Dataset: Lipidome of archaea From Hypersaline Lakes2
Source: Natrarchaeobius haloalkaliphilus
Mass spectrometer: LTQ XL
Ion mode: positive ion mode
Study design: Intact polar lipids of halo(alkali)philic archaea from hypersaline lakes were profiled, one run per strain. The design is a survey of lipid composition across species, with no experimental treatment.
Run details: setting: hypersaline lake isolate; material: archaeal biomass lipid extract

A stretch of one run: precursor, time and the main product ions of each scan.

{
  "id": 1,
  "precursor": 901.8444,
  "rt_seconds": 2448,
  "productMz": [884.658, 883.634, 870.729, 869.684, 249.058],
  "I": [442, 999, 215, 438, 217]
}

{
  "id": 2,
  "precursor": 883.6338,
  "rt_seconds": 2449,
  "productMz": [603.385, 586.476, 585.485, 530.312, 529.326, 449.496, 357.392, 337.355, 249.130, 231.141],
  "I": [247, 105, 511, 150, 693, 96, 93, 328, 999, 147]
}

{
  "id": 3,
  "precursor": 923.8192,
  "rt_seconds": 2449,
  "productMz": [906.868, 905.742, 892.852, 891.713, 811.829, 756.850, 755.824, 676.743, 675.738, 271.066],
  "I": [236, 468, 327, 842, 369, 352, 777, 232, 421, 999]
}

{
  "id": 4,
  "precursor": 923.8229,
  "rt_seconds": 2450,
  "productMz": [905.779, 892.859, 891.842, 811.808, 756.731, 755.773, 676.783, 675.783, 457.444, 271.020],
  "I": [510, 211, 871, 489, 218, 824, 133, 514, 201, 999]
}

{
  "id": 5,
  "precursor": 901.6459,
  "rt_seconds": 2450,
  "productMz": [883.618, 869.676, 249.061],
  "I": [999, 442, 173]
}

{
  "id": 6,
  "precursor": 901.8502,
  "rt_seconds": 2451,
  "productMz": [884.684, 883.693, 870.803, 869.693, 249.010],
  "I": [419, 999, 185, 407, 228]
}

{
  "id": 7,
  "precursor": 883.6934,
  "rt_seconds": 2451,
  "productMz": [851.584, 603.338, 586.494, 585.362, 530.280, 529.299, 449.436, 357.386, 249.051, 230.975],
  "I": [55, 174, 116, 480, 109, 612, 54, 100, 999, 201]
}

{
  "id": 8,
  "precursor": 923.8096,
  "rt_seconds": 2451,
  "productMz": [905.811, 892.812, 891.790, 811.794, 756.805, 755.773, 676.802, 675.821, 457.458, 270.957],
  "I": [491, 411, 751, 417, 365, 682, 246, 481, 214, 999]
}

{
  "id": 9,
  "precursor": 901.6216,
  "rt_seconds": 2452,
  "productMz": [883.651, 869.708, 249.100],
  "I": [999, 431, 151]
}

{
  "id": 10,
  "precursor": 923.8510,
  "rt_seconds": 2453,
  "productMz": [905.688, 892.769, 891.707, 811.800, 756.907, 755.857, 675.825, 457.465, 288.952, 271.101],
  "I": [621, 301, 999, 498, 192, 997, 655, 185, 129, 935]
}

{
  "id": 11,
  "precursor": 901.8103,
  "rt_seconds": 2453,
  "productMz": [884.696, 883.692, 870.717, 869.696, 249.095],
  "I": [405, 999, 213, 447, 230]
}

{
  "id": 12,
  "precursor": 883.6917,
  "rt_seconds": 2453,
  "productMz": [603.463, 585.408, 530.378, 529.362, 449.426, 435.419, 357.395, 337.419, 249.089, 231.114],
  "I": [209, 411, 91, 725, 62, 83, 70, 320, 999, 179]
}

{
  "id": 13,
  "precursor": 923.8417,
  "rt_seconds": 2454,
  "productMz": [923.850, 905.702, 892.772, 891.656, 812.835, 811.834, 756.800, 755.796, 675.880, 271.026],
  "I": [999, 197, 220, 423, 138, 197, 137, 422, 221, 454]
}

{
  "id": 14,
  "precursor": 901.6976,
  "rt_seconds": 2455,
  "productMz": [883.606, 869.662, 249.059],
  "I": [999, 434, 141]
}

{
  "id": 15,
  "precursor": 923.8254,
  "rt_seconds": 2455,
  "productMz": [906.891, 905.781, 892.988, 891.820, 811.789, 756.873, 755.719, 675.842, 457.479, 271.025],
  "I": [144, 564, 180, 999, 614, 242, 946, 664, 197, 914]
}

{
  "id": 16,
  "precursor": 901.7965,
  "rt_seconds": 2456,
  "productMz": [884.661, 883.599, 870.773, 869.652, 249.102],
  "I": [456, 999, 185, 434, 208]
}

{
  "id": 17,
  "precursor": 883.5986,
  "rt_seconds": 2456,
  "productMz": [603.345, 586.580, 585.516, 530.408, 529.326, 357.290, 337.365, 248.988, 231.017, 216.935],
  "I": [235, 144, 592, 105, 878, 80, 362, 999, 192, 80]
}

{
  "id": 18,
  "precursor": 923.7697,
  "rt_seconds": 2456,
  "productMz": [905.847, 892.812, 891.823, 811.793, 756.688, 755.698, 675.821, 457.389, 289.062, 271.081],
  "I": [600, 257, 939, 473, 233, 955, 519, 157, 144, 999]
}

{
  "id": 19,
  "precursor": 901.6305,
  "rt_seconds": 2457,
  "productMz": [883.596, 869.676, 249.062],
  "I": [999, 453, 203]
}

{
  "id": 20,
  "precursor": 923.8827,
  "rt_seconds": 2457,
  "productMz": [906.661, 905.738, 892.718, 891.691, 811.791, 756.773, 755.737, 675.826, 457.475, 271.141],
  "I": [238, 470, 333, 754, 371, 364, 717, 453, 242, 999]
}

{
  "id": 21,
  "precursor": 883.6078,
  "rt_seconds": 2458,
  "productMz": [603.428, 586.388, 585.394, 571.357, 530.443, 529.325, 449.466, 357.251, 249.145, 231.076],
  "I": [226, 121, 689, 78, 137, 842, 71, 76, 999, 179]
}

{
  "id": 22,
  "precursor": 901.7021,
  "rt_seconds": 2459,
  "productMz": [883.658, 869.674, 249.073],
  "I": [999, 373, 141]
}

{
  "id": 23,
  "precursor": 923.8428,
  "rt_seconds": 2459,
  "productMz": [906.800, 905.768, 892.747, 891.697, 811.898, 756.763, 755.813, 676.722, 675.783, 271.032],
  "I": [228, 468, 390, 837, 372, 361, 724, 226, 416, 999]
}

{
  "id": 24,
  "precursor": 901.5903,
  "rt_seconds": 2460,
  "productMz": [883.718, 869.613, 249.113],
  "I": [999, 430, 170]
}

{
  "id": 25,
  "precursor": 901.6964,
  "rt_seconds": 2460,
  "productMz": [884.671, 883.662, 870.747, 869.693, 249.015],
  "I": [431, 999, 202, 454, 212]
}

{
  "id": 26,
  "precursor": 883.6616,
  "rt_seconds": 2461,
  "productMz": [603.409, 586.492, 585.453, 530.284, 529.292, 449.449, 357.442, 249.140, 231.051, 216.961],
  "I": [307, 131, 564, 138, 898, 134, 87, 999, 199, 76]
}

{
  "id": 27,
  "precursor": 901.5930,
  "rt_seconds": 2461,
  "productMz": [883.630, 869.677, 249.026],
  "I": [999, 407, 173]
}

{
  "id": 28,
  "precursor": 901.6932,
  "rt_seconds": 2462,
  "productMz": [883.644, 869.741, 733.814, 249.100],
  "I": [999, 441, 49, 182]
}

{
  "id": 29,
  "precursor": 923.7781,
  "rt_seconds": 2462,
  "productMz": [905.796, 891.820, 811.800, 755.766, 675.891, 643.412, 625.462, 457.413, 289.103, 271.052],
  "I": [552, 999, 466, 882, 536, 56, 85, 210, 117, 771]
}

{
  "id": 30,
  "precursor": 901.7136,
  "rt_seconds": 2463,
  "productMz": [884.700, 883.704, 870.762, 869.735, 249.068],
  "I": [399, 999, 179, 462, 227]
}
